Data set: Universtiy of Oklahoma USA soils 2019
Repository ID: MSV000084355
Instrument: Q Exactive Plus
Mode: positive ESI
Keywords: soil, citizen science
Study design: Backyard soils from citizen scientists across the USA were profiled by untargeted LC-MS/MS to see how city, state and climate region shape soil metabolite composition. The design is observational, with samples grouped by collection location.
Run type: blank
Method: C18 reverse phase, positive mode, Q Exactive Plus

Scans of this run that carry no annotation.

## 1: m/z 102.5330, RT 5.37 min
mz=56.9655; h=100 / mz=70.0132; h=10 / mz=79.0184; h=42 / mz=88.0235; h=23

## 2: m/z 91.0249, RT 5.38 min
mz=56.9655; h=100 / mz=60.9960; h=11 / mz=65.0393; h=21

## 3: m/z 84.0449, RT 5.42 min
mz=56.0502; h=20 / mz=84.0449; h=100

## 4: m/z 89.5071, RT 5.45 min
mz=61.0291; h=25 / mz=72.0449; h=10 / mz=72.0813; h=100 / mz=84.1197; h=4

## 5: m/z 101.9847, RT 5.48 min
mz=56.9655; h=100 / mz=70.0131; h=15 / mz=79.0184; h=44 / mz=88.0236; h=19

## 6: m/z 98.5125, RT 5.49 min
mz=56.9655; h=100 / mz=70.0657; h=3 / mz=70.1033; h=4

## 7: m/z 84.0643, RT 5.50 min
mz=56.0502; h=100

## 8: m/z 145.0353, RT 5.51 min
mz=60.9871; h=4 / mz=62.9297; h=3 / mz=78.9976; h=6 / mz=97.0079; h=11 / mz=104.0089; h=3 /
mz=121.9661; h=7 / mz=122.0193; h=100 / mz=140.0296; h=2 / mz=145.0351; h=17

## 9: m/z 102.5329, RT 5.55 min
mz=56.9655; h=100 / mz=70.0130; h=12 / mz=79.0184; h=37 / mz=88.0235; h=24

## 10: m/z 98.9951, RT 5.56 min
mz=56.9654; h=100

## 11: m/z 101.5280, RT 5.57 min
mz=56.9655; h=100 / mz=59.0610; h=3 / mz=70.0131; h=17 / mz=79.0183; h=48 / mz=88.0236; h=16

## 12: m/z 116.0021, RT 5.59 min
mz=56.9654; h=27 / mz=60.0451; h=3 / mz=70.0657; h=100 / mz=71.0496; h=4 / mz=71.9753; h=2 /
mz=74.0243; h=5 / mz=74.0605; h=3 / mz=75.0470; h=3 / mz=88.0762; h=3
